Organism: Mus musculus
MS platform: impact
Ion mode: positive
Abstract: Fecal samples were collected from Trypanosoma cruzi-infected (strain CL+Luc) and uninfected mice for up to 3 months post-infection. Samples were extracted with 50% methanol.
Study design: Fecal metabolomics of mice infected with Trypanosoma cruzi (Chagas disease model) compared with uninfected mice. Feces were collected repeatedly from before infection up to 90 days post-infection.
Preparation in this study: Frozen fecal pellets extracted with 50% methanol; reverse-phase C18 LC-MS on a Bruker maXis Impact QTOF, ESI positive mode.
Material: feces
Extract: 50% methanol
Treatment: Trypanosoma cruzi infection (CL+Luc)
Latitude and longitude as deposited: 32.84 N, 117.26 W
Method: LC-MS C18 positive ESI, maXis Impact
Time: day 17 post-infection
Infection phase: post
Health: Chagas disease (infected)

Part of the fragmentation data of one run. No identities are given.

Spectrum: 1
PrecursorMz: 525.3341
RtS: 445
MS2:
'86.1003' '2'
'104.1111' '11'
'117.0981' '2'
'125.0017' '2'
'131.0703' '1'
'177.1115' '2'
'184.0770' '29'
'185.0803' '2'
'313.1609' '2'
'341.3088' '4'
'371.2446' '2'
'389.2186' '2'
'389.2566' '2'
'447.2605' '3'
'489.3311' '2'
'489.8280' '2'
'496.3369' '8'
'496.8334' '6'
'506.3571' '2'
'522.3201' '5'
'523.3242' '4'
'525.3350' '100'

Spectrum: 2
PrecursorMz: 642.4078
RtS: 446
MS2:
'117.0962' '3'
'131.0754' '8'
'165.0948' '4'
'321.2126' '3'
'321.2383' '5'
'339.2234' '13'
'343.2262' '14'
'344.2279' '3'
'345.2378' '6'
'346.2739' '7'
'357.2334' '18'
'358.2320' '5'
'375.2444' '10'
'376.2481' '5'
'469.3663' '5'
'470.3664' '3'
'606.3967' '8'
'606.8987' '8'
'607.4016' '4'
'639.4875' '7'
'640.4904' '3'
'642.4085' '100'

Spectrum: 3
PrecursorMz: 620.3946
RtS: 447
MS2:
'81.0358' '1'
'103.0806' '2'
'117.0954' '3'
'131.0740' '14'
'175.1360' '2'
'321.2445' '16'
'322.2487' '3'
'323.2533' '2'
'333.1903' '1'
'353.2004' '2'
'357.2481' '2'
'359.2714' '2'
'403.2280' '1'
'584.3823' '17'
'584.8840' '9'
'585.3911' '6'
'585.8914' '1'
'617.3621' '2'
'617.3961' '2'
'618.3634' '2'
'618.8865' '1'
'620.3950' '100'

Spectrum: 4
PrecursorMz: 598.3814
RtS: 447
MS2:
'103.0787' '3'
'117.0944' '3'
'121.1073' '1'
'131.0741' '12'
'161.1362' '1'
'175.1385' '2'
'191.1374' '2'
'245.2300' '1'
'247.2444' '3'
'253.2571' '2'
'259.1380' '2'
'265.2581' '4'
'266.2606' '2'
'281.2489' '3'
'283.2672' '3'
'299.2610' '11'
'300.2638' '2'
'562.3716' '24'
'562.8731' '9'
'563.3742' '3'
'595.3646' '2'
'598.3819' '100'

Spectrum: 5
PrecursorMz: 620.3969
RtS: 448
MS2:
'103.0423' '1'
'103.0784' '1'
'117.0953' '2'
'131.0741' '5'
'151.1179' '1'
'175.1375' '3'
'201.1004' '1'
'321.2426' '7'
'322.2474' '2'
'323.2466' '1'
'339.2231' '1'
'353.2033' '1'
'359.2739' '1'
'405.2110' '1'
'584.3833' '11'
'584.8862' '6'
'585.3871' '3'
'591.3862' '1'
'591.8906' '1'
'617.3775' '1'
'618.3927' '1'
'620.3947' '100'

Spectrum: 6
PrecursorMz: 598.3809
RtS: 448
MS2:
'103.0432' '1'
'103.0807' '2'
'117.0947' '3'
'131.0741' '5'
'147.0678' '1'
'175.1472' '2'
'233.1767' '1'
'253.2545' '1'
'265.2531' '1'
'283.2590' '1'
'299.2599' '4'
'300.2666' '1'
'361.1848' '1'
'419.2238' '1'
'462.2779' '2'
'562.3699' '11'
'562.8721' '7'
'563.3745' '2'
'569.3854' '2'
'569.8860' '3'
'596.3900' '1'
'598.3808' '100'

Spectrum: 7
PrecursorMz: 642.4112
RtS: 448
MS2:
'103.0428' '1'
'117.0941' '3'
'131.0736' '2'
'175.1391' '3'
'186.1285' '2'
'233.1770' '3'
'321.2427' '3'
'339.2245' '2'
'343.2279' '5'
'345.2387' '2'
'346.2441' '1'
'346.2768' '4'
'357.2339' '6'
'375.2455' '2'
'469.3767' '2'
'507.2759' '2'
'606.4006' '5'
'606.8978' '4'
'613.4014' '1'
'623.3644' '2'
'639.4893' '2'
'642.4085' '100'

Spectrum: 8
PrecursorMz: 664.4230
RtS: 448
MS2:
'99.0845' '2'
'103.0441' '2'
'117.0949' '3'
'131.0737' '4'
'175.1399' '2'
'319.1379' '2'
'343.2269' '3'
'345.2356' '2'
'365.1988' '1'
'493.2662' '1'
'609.3507' '2'
'628.3394' '1'
'628.4136' '4'
'628.9074' '4'
'629.4101' '2'
'635.4174' '2'
'635.9033' '1'
'635.9274' '2'
'661.4045' '2'
'661.4449' '3'
'662.4579' '2'
'664.4223' '100'

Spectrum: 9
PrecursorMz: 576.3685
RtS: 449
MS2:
'117.0951' '4'
'131.0725' '2'
'175.1359' '1'
'230.1213' '1'
'233.1760' '1'
'375.1962' '1'
'540.3616' '8'
'540.8662' '6'
'541.3594' '2'
'547.3712' '2'
'547.8769' '1'
'573.3466' '2'
'576.3690' '100'

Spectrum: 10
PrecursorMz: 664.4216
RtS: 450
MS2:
'103.0421' '2'
'115.0805' '2'
'117.0943' '4'
'131.0729' '4'
'175.1367' '2'
'233.1773' '2'
'291.2175' '1'
'319.1384' '1'
'429.2868' '1'
'435.2235' '2'
'493.2683' '2'
'542.2579' '1'
'609.3578' '1'
'628.3839' '3'
'628.8877' '3'
'629.4171' '1'
'635.4193' '5'
'635.9248' '3'
'661.4614' '5'
'662.3862' '2'
'662.4623' '2'
'664.4219' '100'

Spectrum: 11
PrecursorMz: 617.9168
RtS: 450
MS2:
'103.0433' '24'
'117.0944' '100'
'131.0739' '32'
'147.0717' '18'
'175.1377' '59'
'233.1754' '48'
'255.1624' '34'
'313.1989' '26'
'321.2403' '37'
'347.1731' '23'
'405.2113' '29'
'463.2597' '26'
'579.3365' '26'
'584.3848' '78'
'584.8887' '50'
'585.3917' '17'
'591.3918' '78'
'591.8906' '29'
'614.4059' '56'
'614.9090' '40'
'615.4100' '29'
'616.3542' '29'

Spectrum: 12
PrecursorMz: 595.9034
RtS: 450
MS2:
'87.0483' '16'
'103.0435' '29'
'117.0951' '100'
'131.0747' '38'
'147.0692' '16'
'175.1367' '45'
'233.1777' '17'
'255.1599' '18'
'303.1448' '23'
'313.1997' '26'
'361.1825' '19'
'419.2215' '28'
'477.2682' '18'
'562.3693' '87'
'562.8799' '56'
'563.3754' '29'
'569.3804' '50'
'569.8804' '38'
'592.3898' '20'
'592.8940' '17'
'593.3483' '33'
'594.3543' '29'

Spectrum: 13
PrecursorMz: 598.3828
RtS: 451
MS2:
'103.0429' '1'
'117.0950' '2'
'131.0744' '2'
'157.1247' '1'
'175.1369' '2'
'177.1177' '1'
'299.2638' '1'
'313.2016' '1'
'361.1867' '2'
'419.2292' '1'
'429.2857' '1'
'477.2716' '1'
'535.3123' '1'
'562.3717' '2'
'562.8705' '1'
'563.3709' '1'
'569.3809' '2'
'569.8815' '2'
'570.3860' '1'
'593.3533' '1'
'598.3822' '100'

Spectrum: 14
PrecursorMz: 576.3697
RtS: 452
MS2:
'81.0360' '1'
'103.0443' '2'
'117.0954' '4'
'131.0751' '1'
'157.1256' '1'
'158.1254' '1'
'175.1369' '2'
'245.1267' '1'
'317.1576' '1'
'318.1537' '1'
'375.2002' '1'
'389.2542' '1'
'433.2378' '2'
'491.2845' '1'
'540.3218' '1'
'540.3568' '2'
'540.8598' '3'
'545.3601' '1'
'547.3685' '2'
'547.8658' '1'
'573.3501' '1'
'576.3697' '100'

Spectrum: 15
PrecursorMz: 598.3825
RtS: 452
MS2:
'103.0419' '1'
'115.0799' '1'
'117.0942' '3'
'131.0728' '1'
'157.1061' '1'
'175.1358' '2'
'233.1776' '1'
'255.1594' '1'
'313.2005' '1'
'361.1855' '1'
'389.2570' '1'
'419.2256' '2'
'477.2682' '1'
'487.3315' '1'
'562.3737' '1'
'562.8759' '1'
'569.3809' '3'
'569.8831' '1'
'593.3530' '1'
'596.3354' '1'
'596.3829' '1'
'598.3815' '100'

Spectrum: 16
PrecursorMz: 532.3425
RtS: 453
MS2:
'103.0787' '2'
'131.0738' '9'
'230.1202' '3'
'496.3314' '40'
'496.8350' '28'
'497.3287' '7'
'497.8465' '2'
'529.3512' '2'
'530.3629' '2'
'532.3423' '100'

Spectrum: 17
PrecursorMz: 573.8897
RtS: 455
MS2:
'87.0501' '40'
'99.0854' '33'
'103.0423' '83'
'117.0938' '100'
'131.0719' '53'
'133.0896' '39'
'175.1365' '61'
'216.1077' '32'
'255.1576' '30'
'317.1546' '42'
'331.2162' '30'
'375.2025' '64'
'433.2387' '55'
'491.2827' '49'
'540.3552' '78'
'540.8582' '43'
'547.3657' '97'
'547.8693' '60'
'549.3146' '33'
'550.3334' '29'
'570.3864' '35'
'572.3342' '33'

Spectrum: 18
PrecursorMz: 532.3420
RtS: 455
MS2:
'131.0732' '6'
'201.1011' '3'
'331.2051' '2'
'496.3317' '38'
'496.8349' '28'
'497.3339' '6'
'529.3536' '3'
'532.3422' '100'

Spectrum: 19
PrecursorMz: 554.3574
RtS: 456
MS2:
'81.0363' '1'
'99.0865' '1'
'115.0772' '1'
'117.0594' '1'
'117.0945' '3'
'131.0734' '1'
'175.1349' '2'
'233.1772' '1'
'255.1573' '1'
'331.1805' '1'
'389.2219' '3'
'487.3271' '1'
'506.3066' '1'
'518.3503' '4'
'518.8474' '1'
'525.3527' '6'
'525.8589' '3'
'526.3460' '1'
'554.3553' '100'

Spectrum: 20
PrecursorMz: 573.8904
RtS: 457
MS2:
'89.0640' '63'
'117.0956' '92'
'133.0889' '47'
'331.2132' '43'
'375.2007' '39'
'433.2474' '49'
'447.2942' '42'
'491.2875' '74'
'505.3327' '38'
'540.3610' '100'
'543.3246' '44'
'547.3649' '87'
'547.8602' '50'
'570.3969' '55'
'572.3443' '47'

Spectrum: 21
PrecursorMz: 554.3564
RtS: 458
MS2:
'117.0597' '2'
'117.0949' '2'
'175.1007' '1'
'175.1327' '1'
'331.1743' '2'
'389.2242' '1'
'389.2591' '1'
'429.2875' '1'
'447.2575' '2'
'505.2969' '1'
'518.8520' '1'
'525.3531' '3'
'525.8548' '3'
'526.3567' '2'
'554.3560' '100'

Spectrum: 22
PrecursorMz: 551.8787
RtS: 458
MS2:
'87.0477' '16'
'117.0595' '22'
'117.0944' '29'
'131.0730' '22'
'175.1034' '17'
'175.1369' '35'
'233.1792' '24'
'313.1984' '21'
'331.1733' '38'
'371.2491' '22'
'389.2277' '25'
'447.2535' '40'
'447.2997' '17'
'505.3152' '29'
'518.3431' '33'
'525.3497' '100'
'525.8570' '60'
'526.3569' '17'
'548.3683' '17'
'549.2931' '23'
'549.3642' '20'

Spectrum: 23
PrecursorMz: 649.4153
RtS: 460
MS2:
'99.0854' '1'
'117.0962' '2'
'131.0754' '5'
'132.0811' '1'
'175.1370' '2'
'270.3171' '1'
'335.2570' '3'
'336.2614' '2'
'389.2528' '2'
'613.4097' '9'
'613.9022' '6'
'614.4067' '4'
'620.4227' '2'
'646.4178' '2'
'647.4485' '4'
'649.4174' '100'

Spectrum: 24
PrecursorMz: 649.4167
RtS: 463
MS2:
'103.0435' '1'
'117.0942' '3'
'131.0749' '2'
'175.1373' '2'
'233.1774' '2'
'289.1306' '2'
'313.2062' '1'
'331.2142' '1'
'335.2600' '3'
'347.1695' '2'
'371.2363' '2'
'389.2501' '1'
'405.2122' '2'
'447.2945' '1'
'521.2970' '1'
'579.3405' '1'
'613.4044' '2'
'620.4113' '3'
'620.9069' '1'
'637.3705' '1'
'647.4270' '1'
'649.4169' '100'

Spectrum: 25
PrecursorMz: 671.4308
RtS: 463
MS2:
'99.0838' '1'
'103.0423' '1'
'115.0804' '1'
'117.0947' '4'
'131.0735' '2'
'133.0905' '1'
'157.1233' '1'
'158.0787' '1'
'175.1374' '4'
'233.1736' '1'
'313.2023' '2'
'333.1521' '2'
'348.2934' '1'
'391.1960' '2'
'507.2778' '1'
'565.3159' '2'
'623.3642' '2'
'635.4157' '2'
'635.8989' '2'
'642.4276' '2'
'642.9269' '2'
'671.4307' '100'

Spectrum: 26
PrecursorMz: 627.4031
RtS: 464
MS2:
'87.0479' '1'
'103.0437' '1'
'115.0785' '1'
'117.0948' '3'
'131.0743' '1'
'157.1254' '1'
'175.1359' '2'
'233.1779' '1'
'303.1444' '1'
'313.1997' '1'
'317.1793' '1'
'331.2104' '1'
'361.1854' '1'
'389.2533' '1'
'419.2279' '1'
'477.2681' '2'
'535.3101' '1'
'591.8874' '1'
'593.3572' '2'
'598.4053' '2'
'598.9023' '1'
'627.4030' '100'

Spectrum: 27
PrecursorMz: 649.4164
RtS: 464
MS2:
'103.0421' '2'
'117.0945' '2'
'131.0735' '1'
'157.1093' '1'
'175.1378' '3'
'233.1794' '1'
'313.2014' '1'
'347.1696' '2'
'389.2565' '1'
'405.2068' '2'
'447.3025' '1'
'463.2497' '1'
'471.3821' '2'
'521.2888' '1'
'579.3330' '2'
'613.4037' '2'
'613.9030' '1'
'620.4067' '2'
'620.9172' '1'
'637.3728' '1'
'647.4391' '2'
'649.4166' '100'

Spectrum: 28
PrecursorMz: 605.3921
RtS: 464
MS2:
'99.0826' '1'
'103.0410' '1'
'117.0960' '3'
'131.0745' '1'
'165.0952' '2'
'175.1361' '2'
'233.1790' '2'
'255.1645' '1'
'313.2008' '1'
'317.1618' '1'
'375.2034' '1'
'433.2471' '2'
'491.2827' '1'
'492.2925' '1'
'549.3339' '1'
'569.3743' '1'
'569.8779' '1'
'576.3885' '3'
'576.8900' '2'
'602.3568' '1'
'603.4006' '1'
'605.3898' '100'

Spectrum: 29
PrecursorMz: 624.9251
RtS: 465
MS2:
'99.0838' '34'
'103.0425' '64'
'108.0891' '26'
'117.0949' '85'
'157.1252' '45'
'175.1356' '75'
'205.1129' '24'
'233.1787' '25'
'303.1451' '23'
'361.1835' '40'
'389.2514' '40'
'419.2296' '37'
'477.2709' '35'
'535.3151' '31'
'591.3898' '29'
'593.3527' '41'
'598.4019' '62'
'598.9024' '55'
'621.4160' '77'
'621.9142' '33'
'622.0314' '100'
'623.3635' '26'

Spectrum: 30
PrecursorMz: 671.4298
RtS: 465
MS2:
'81.0358' '1'
'117.0950' '5'
'131.0747' '3'
'157.1258' '2'
'158.0802' '1'
'175.1364' '4'
'233.1795' '1'
'313.1972' '2'
'333.1524' '2'
'348.2866' '1'
'389.2551' '1'
'391.1944' '2'
'449.2357' '1'
'507.2798' '2'
'565.3072' '2'
'566.3214' '2'
'623.3655' '1'
'635.3794' '2'
'635.8939' '3'
'642.4282' '2'
'668.4230' '1'
'671.4301' '100'

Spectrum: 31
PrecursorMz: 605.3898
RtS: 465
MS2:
'99.0850' '1'
'103.0432' '1'
'117.0950' '3'
'131.0746' '1'
'165.0939' '2'
'175.1362' '2'
'255.1602' '1'
'317.1613' '1'
'331.2136' '1'
'375.2015' '2'
'389.2499' '1'
'433.2422' '2'
'491.2871' '2'
'549.3262' '1'
'569.3747' '1'
'569.8768' '1'
'576.3917' '3'
'576.8920' '1'
'577.3847' '1'
'602.3455' '1'
'602.3795' '1'
'605.3893' '100'

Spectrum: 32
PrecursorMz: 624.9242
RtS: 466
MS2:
'99.0855' '24'
'103.0428' '34'
'115.0813' '28'
'117.0954' '71'
'131.0726' '26'
'175.1364' '87'
'233.1778' '25'
'263.2416' '36'
'303.1516' '27'
'361.1824' '50'
'389.2491' '27'
'419.2303' '25'
'477.2739' '26'
'535.3096' '36'
'591.3929' '24'
'593.3530' '28'
'598.4026' '37'
'598.9049' '38'
'621.4155' '100'
'621.9169' '69'
'622.0305' '92'
'623.3748' '31'

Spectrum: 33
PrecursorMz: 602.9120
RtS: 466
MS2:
'87.0482' '42'
'103.0422' '38'
'117.0950' '100'
'157.1060' '29'
'157.1252' '28'
'165.0970' '31'
'175.1361' '49'
'186.1284' '33'
'214.0518' '32'
'233.1777' '64'
'313.2007' '28'
'317.1594' '48'
'375.2049' '63'
'389.2505' '31'
'433.2410' '53'
'491.2872' '45'
'549.3282' '43'
'576.3858' '74'
'576.8903' '57'
'599.3925' '40'
'599.9059' '32'
'601.3519' '52'

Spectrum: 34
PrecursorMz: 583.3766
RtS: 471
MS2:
'99.0831' '1'
'117.0583' '2'
'117.0966' '3'
'146.0664' '1'
'157.1246' '1'
'175.1360' '1'
'186.1272' '1'
'233.1356' '1'
'233.1774' '2'
'331.1848' '1'
'389.2177' '2'
'390.2538' '1'
'447.2593' '1'
'448.2680' '1'
'505.3036' '2'
'547.3588' '1'
'547.8725' '1'
'554.3760' '5'
'554.8743' '2'
'555.3741' '1'
'563.3411' '2'
'583.3764' '100'

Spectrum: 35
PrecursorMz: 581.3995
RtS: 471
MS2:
'117.0590' '22'
'117.0928' '33'
'131.0781' '13'
'146.0621' '16'
'157.1285' '22'
'175.1366' '43'
'186.1275' '14'
'192.0688' '18'
'313.1985' '18'
'331.1776' '19'
'331.2118' '32'
'389.2255' '29'
'447.2586' '21'
'448.2649' '14'
'505.2953' '38'
'545.3600' '14'
'547.3632' '17'
'554.3721' '100'
'554.8742' '59'
'555.3727' '23'
'563.3421' '31'
'578.3866' '16'

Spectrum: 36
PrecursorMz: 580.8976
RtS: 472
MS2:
'87.0485' '53'
'99.0855' '36'
'117.0577' '30'
'117.0940' '87'
'131.0774' '49'
'175.1020' '26'
'175.1404' '59'
'186.1273' '30'
'192.0706' '28'
'233.1788' '30'
'255.1618' '37'
'331.1761' '26'
'389.2160' '89'
'429.2540' '39'
'447.2587' '56'
'505.3051' '28'
'554.3687' '91'
'554.8724' '100'
'555.3762' '32'
'563.3376' '27'
'577.3892' '72'
'577.8858' '44'

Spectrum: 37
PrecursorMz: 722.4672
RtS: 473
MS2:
'99.0838' '2'
'103.0426' '2'
'117.0950' '6'
'131.0757' '2'
'157.1072' '2'
'157.1262' '1'
'175.1364' '4'
'180.0932' '1'
'184.0776' '2'
'186.1280' '2'
'233.1765' '3'
'313.2035' '1'
'319.1385' '1'
'331.2132' '2'
'389.2576' '1'
'390.2593' '1'
'435.2198' '1'
'609.3448' '2'
'668.4001' '1'
'693.4716' '1'
'719.4311' '1'
'722.4633' '100'

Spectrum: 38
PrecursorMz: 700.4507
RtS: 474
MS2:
'87.0473' '2'
'103.0431' '1'
'117.0950' '6'
'131.0734' '2'
'157.1100' '2'
'158.0777' '1'
'175.1366' '4'
'186.1254' '1'
'233.1799' '2'
'291.2202' '1'
'313.2010' '1'
'333.1511' '1'
'389.2503' '1'
'447.2950' '2'
'449.2352' '1'
'565.3197' '2'
'623.3669' '2'
'664.4376' '1'
'671.4559' '1'
'672.4514' '1'
'681.4111' '2'
'700.4509' '100'

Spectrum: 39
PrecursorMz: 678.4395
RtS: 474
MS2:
'99.0833' '1'
'103.0428' '2'
'115.0793' '1'
'117.0961' '4'
'131.0743' '2'
'175.1376' '3'
'233.1780' '2'
'255.1606' '2'
'331.2135' '1'
'347.1707' '1'
'389.2555' '2'
'405.2116' '1'
'447.2940' '1'
'463.2533' '2'
'579.3390' '1'
'637.3779' '2'
'642.4221' '2'
'642.9280' '1'
'649.4354' '2'
'649.9437' '1'
'675.4312' '2'
'678.4382' '100'

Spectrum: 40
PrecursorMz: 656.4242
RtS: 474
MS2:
'99.0848' '1'
'103.0447' '1'
'115.0802' '1'
'117.0953' '5'
'131.0742' '2'
'175.1371' '3'
'233.1794' '2'
'255.1640' '1'
'291.2188' '1'
'313.1990' '1'
'361.1867' '1'
'389.2473' '1'
'419.2235' '1'
'477.2734' '1'
'505.3390' '1'
'535.3141' '1'
'620.4041' '2'
'620.9139' '3'
'651.3956' '1'
'652.3906' '1'
'653.3862' '1'
'656.4246' '100'

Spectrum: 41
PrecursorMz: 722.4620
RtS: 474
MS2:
'87.0497' '2'
'99.0822' '1'
'117.0948' '7'
'133.0886' '2'
'175.1370' '4'
'184.0771' '3'
'186.1277' '1'
'233.1785' '2'
'313.1999' '3'
'331.2041' '2'
'377.1823' '1'
'389.2507' '2'
'435.2119' '1'
'447.2986' '1'
'609.3452' '1'
'667.3821' '2'
'686.4271' '1'
'686.9194' '1'
'693.4633' '2'
'693.9620' '1'
'719.4371' '2'
'722.4641' '100'

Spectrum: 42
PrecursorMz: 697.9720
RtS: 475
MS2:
'87.0509' '12'
'99.0864' '12'
'103.0432' '21'
'117.0951' '56'
'157.1254' '14'
'175.1361' '37'
'186.1302' '13'
'215.1504' '14'
'233.1765' '18'
'235.1213' '16'
'313.2037' '16'
'391.1966' '13'
'507.2747' '13'
'565.3253' '23'
'623.3618' '15'
'671.4412' '18'
'681.4128' '21'
'693.9588' '28'
'694.4604' '100'
'694.9690' '40'
'695.4752' '23'
'696.4257' '11'

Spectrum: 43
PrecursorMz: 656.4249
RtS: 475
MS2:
'87.0480' '1'
'103.0443' '1'
'117.0941' '4'
'131.0740' '1'
'157.1097' '2'
'175.1351' '3'
'313.2036' '1'
'361.1880' '2'
'371.2438' '1'
'389.2528' '1'
'419.2299' '1'
'447.2971' '1'
'477.2621' '1'
'535.3110' '2'
'593.3564' '1'
'620.4153' '1'
'620.9193' '1'
'627.4243' '2'
'627.9208' '1'
'651.3892' '2'
'653.3964' '1'
'656.4255' '100'

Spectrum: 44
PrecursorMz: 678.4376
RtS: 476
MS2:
'87.0484' '1'
'99.0869' '1'
'103.0433' '2'
'117.0949' '4'
'157.1058' '2'
'157.1254' '1'
'175.1362' '2'
'233.1796' '1'
'313.2018' '2'
'347.1714' '1'
'389.2524' '2'
'405.2127' '1'
'447.2884' '1'
'463.2536' '2'
'521.2930' '1'
'579.3325' '1'
'637.3812' '2'
'642.4203' '1'
'649.4393' '2'
'649.9449' '2'
'676.4330' '1'
'678.4378' '100'

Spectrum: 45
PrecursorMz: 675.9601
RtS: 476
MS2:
'87.0482' '26'
'103.0424' '38'
'108.0898' '23'
'117.0943' '100'
'157.1269' '24'
'163.0977' '21'
'175.1373' '68'
'186.1274' '28'
'191.0925' '21'
'233.1766' '50'
'255.1621' '26'
'347.1673' '32'
'405.2098' '29'
'463.2509' '32'
'521.2904' '42'
'579.3290' '33'
'637.3773' '63'
'649.4335' '35'
'649.9380' '31'
'672.4451' '69'
'672.9506' '93'
'673.4534' '33'

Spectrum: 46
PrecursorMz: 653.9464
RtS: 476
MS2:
'87.0481' '30'
'103.0427' '24'
'117.0956' '87'
'147.0712' '27'
'157.1066' '43'
'157.1292' '22'
'175.1371' '100'
'186.1273' '25'
'233.1781' '24'
'313.2030' '25'
'361.1882' '39'
'389.2554' '32'
'419.2269' '54'
'477.2729' '35'
'535.3088' '29'
'593.3500' '30'
'627.4153' '48'
'627.9236' '33'
'650.4397' '33'
'650.9359' '29'
'651.3889' '27'
'652.3861' '20'

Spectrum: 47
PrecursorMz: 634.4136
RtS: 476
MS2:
'87.0501' '1'
'103.0440' '1'
'108.0901' '1'
'117.0961' '4'
'175.1372' '4'
'186.1273' '1'
'233.1780' '1'
'255.1623' '1'
'317.1567' '1'
'375.2029' '1'
'389.2449' '2'
'433.2393' '2'
'491.2853' '1'
'549.3282' '1'
'598.3978' '1'
'605.4108' '2'
'605.9082' '2'
'607.3780' '2'
'631.3954' '1'
'631.4544' '1'
'632.4080' '1'
'634.4124' '100'

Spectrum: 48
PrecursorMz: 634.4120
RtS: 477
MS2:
'87.0475' '1'
'99.0858' '1'
'103.0422' '2'
'115.0793' '1'
'117.0956' '4'
'157.1261' '1'
'175.1372' '2'
'233.1791' '2'
'313.2021' '1'
'331.2080' '1'
'375.2091' '1'
'389.2536' '1'
'433.2434' '1'
'487.3324' '2'
'491.2839' '1'
'549.3277' '2'
'598.3977' '1'
'605.4073' '3'
'606.4124' '1'
'607.3707' '2'
'631.4536' '1'
'634.4111' '100'

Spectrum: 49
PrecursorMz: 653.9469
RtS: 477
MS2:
'87.0485' '21'
'103.0429' '28'
'117.0951' '83'
'157.1251' '33'
'175.1379' '100'
'186.1281' '29'
'205.1084' '38'
'233.1758' '38'
'313.1982' '23'
'361.1837' '34'
'419.2264' '21'
'447.2984' '23'
'477.2741' '38'
'535.3130' '29'
'593.3538' '47'
'627.4172' '67'
'627.9205' '23'
'628.4203' '22'
'650.4370' '79'
'650.9398' '42'
'651.3917' '40'
'652.4030' '42'

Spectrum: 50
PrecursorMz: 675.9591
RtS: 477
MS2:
'87.0481' '16'
'89.0650' '12'
'103.0423' '10'
'108.0900' '12'
'117.0950' '54'
'175.1369' '30'
'233.1793' '15'
'313.1986' '10'
'347.1731' '13'
'405.2129' '23'
'447.2983' '10'
'463.2531' '12'
'521.2990' '25'
'579.3392' '15'
'637.3792' '22'
'642.9003' '9'
'649.4307' '11'
'649.9416' '13'
'671.9494' '15'
'672.4514' '100'
'672.9459' '43'
'673.4278' '11'

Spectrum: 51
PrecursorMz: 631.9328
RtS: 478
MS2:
'87.0482' '26'
'99.0853' '26'
'103.0429' '29'
'115.0794' '21'
'117.0947' '100'
'131.0740' '32'
'175.1367' '78'
'186.1273' '27'
'233.1758' '34'
'313.2027' '35'
'317.1594' '27'
'331.2139' '28'
'375.2020' '48'
'389.2516' '29'
'433.2430' '34'
'447.2966' '33'
'491.2841' '39'
'549.3226' '48'
'605.4075' '62'
'607.3695' '35'
'628.4166' '40'
'630.3857' '25'

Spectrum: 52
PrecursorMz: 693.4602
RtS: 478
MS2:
'103.0408' '3'
'117.0955' '8'
'131.0737' '5'
'151.0865' '2'
'157.1245' '2'
'175.1385' '8'
'186.1276' '3'
'233.1801' '4'
'255.1630' '3'
'331.2151' '3'
'389.2533' '3'
'447.2951' '2'
'609.3826' '3'
'656.4227' '8'
'656.9439' '4'
'681.4068' '3'
'689.9295' '5'
'690.3792' '2'
'690.4374' '11'
'690.9363' '4'
'691.4670' '11'
'693.4594' '100'

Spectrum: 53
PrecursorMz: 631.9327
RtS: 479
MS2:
'99.0834' '29'
'103.0425' '65'
'115.0776' '30'
'117.0959' '100'
'157.1062' '41'
'161.0839' '25'
'175.1357' '81'
'233.1788' '34'
'313.1959' '24'
'317.1582' '24'
'331.2035' '28'
'375.1964' '47'
'389.2551' '48'
'433.2423' '71'
'447.3016' '38'
'491.2890' '53'
'549.3251' '39'
'605.4132' '50'
'605.9147' '47'
'607.3711' '56'
'628.4235' '58'
'628.9251' '35'

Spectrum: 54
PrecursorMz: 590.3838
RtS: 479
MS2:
'117.0592' '2'
'117.0942' '5'
'131.0736' '11'
'176.1356' '2'
'189.1129' '3'
'327.1802' '3'
'331.2168' '2'
'389.2567' '2'
'403.2324' '5'
'519.3150' '2'
'532.6830' '2'
'554.3253' '4'
'554.3755' '38'
'554.8718' '23'
'555.3786' '10'
'555.8822' '4'
'587.4116' '3'
'590.3848' '100'

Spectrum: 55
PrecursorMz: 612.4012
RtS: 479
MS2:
'87.0485' '5'
'99.0849' '3'
'103.0799' '2'
'108.0894' '2'
'115.0774' '2'
'117.0608' '2'
'117.0948' '4'
'131.0746' '7'
'157.1256' '3'
'175.1369' '4'
'389.2182' '3'
'576.3852' '3'
'576.8899' '2'
'583.3956' '5'
'583.8918' '3'
'612.3988' '100'

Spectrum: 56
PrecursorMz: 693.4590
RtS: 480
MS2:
'87.0478' '4'
'115.0792' '5'
'117.0951' '13'
'131.0742' '10'
'132.0784' '4'
'133.0864' '3'
'175.1367' '8'
'186.1266' '4'
'319.1758' '2'
'377.2134' '3'
'389.2522' '3'
'435.2581' '5'
'609.3882' '3'
'656.4232' '12'
'656.9323' '12'
'657.4344' '5'
'689.9240' '10'
'690.1025' '2'
'690.4333' '15'
'691.4637' '20'
'693.4586' '100'

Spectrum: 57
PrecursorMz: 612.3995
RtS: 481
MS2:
'87.0475' '1'
'99.0855' '1'
'115.0788' '1'
'117.0558' '2'
'117.0966' '2'
'157.1257' '1'
'175.1372' '3'
'233.1801' '1'
'371.2156' '1'
'389.2195' '2'
'389.2485' '2'
'419.2678' '1'
'447.2566' '2'
'447.3011' '1'
'505.2946' '2'
'552.0344' '1'
'563.3466' '2'
'576.3876' '2'
'583.3991' '3'
'583.8990' '3'
'584.3944' '1'
'612.3995' '100'

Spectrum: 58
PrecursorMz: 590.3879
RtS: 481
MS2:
'117.0934' '5'
'131.0752' '9'
'175.1349' '7'
'313.2043' '4'
'331.2104' '4'
'403.2415' '3'
'505.3357' '3'
'554.3737' '25'
'554.8763' '26'
'555.3746' '11'
'555.8918' '3'
'587.4045' '3'
'590.3853' '100'

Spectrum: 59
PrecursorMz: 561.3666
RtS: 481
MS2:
'117.0938' '7'
'389.2551' '5'
'481.2658' '6'
'525.3502' '32'
'525.8573' '20'
'526.3539' '7'
'559.2947' '5'
'559.3832' '45'
'561.3654' '100'

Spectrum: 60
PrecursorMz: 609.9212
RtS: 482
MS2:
'87.0499' '32'
'117.0595' '47'
'117.0956' '91'
'157.1257' '35'
'175.1371' '80'
'233.1812' '26'
'313.2057' '20'
'331.2123' '24'
'389.2134' '36'
'389.2568' '33'
'390.2180' '20'
'447.2585' '68'
'505.3038' '23'
'506.3052' '20'
'563.3424' '73'
'583.3974' '100'
'583.8959' '57'
'584.4032' '31'
'606.4141' '25'
'606.7255' '32'
'607.0579' '32'
'608.3676' '21'

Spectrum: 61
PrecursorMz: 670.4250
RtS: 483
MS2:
'89.0641' '7'
'103.0430' '6'
'115.0795' '5'
'117.0937' '13'
'131.0741' '14'
'175.1379' '9'
'327.1867' '6'
'347.1720' '6'
'463.2531' '4'
'566.7134' '6'
'567.0374' '6'
'579.3320' '4'
'634.4111' '11'
'634.9169' '11'
'635.4168' '7'
'667.4149' '20'
'667.9196' '8'
'668.4125' '13'
'670.4235' '100'

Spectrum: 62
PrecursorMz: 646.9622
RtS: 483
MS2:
'89.0660' '13'
'103.0429' '21'
'117.0960' '17'
'118.0987' '13'
'131.0743' '47'
'133.0912' '15'
'147.0683' '20'
'175.1396' '17'
'335.2603' '15'
'361.1844' '17'
'419.2292' '20'
'477.2674' '19'
'505.3297' '14'
'535.3159' '21'
'593.3498' '23'
'612.3993' '81'
'612.9030' '58'
'613.4035' '19'
'637.4161' '19'
'645.4077' '100'

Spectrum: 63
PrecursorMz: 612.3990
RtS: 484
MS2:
'99.0869' '1'
'117.0589' '1'
'117.0950' '4'
'157.1061' '1'
'157.1254' '1'
'175.1376' '2'
'233.1803' '2'
'331.1700' '1'
'331.2125' '1'
'389.2200' '2'
'389.2515' '2'
'447.2625' '2'
'448.2596' '1'
'505.2971' '2'
'505.3435' '1'
'545.3646' '1'
'563.3416' '1'
'564.3502' '1'
'583.3932' '4'
'583.8926' '3'
'584.4014' '1'
'612.3985' '100'
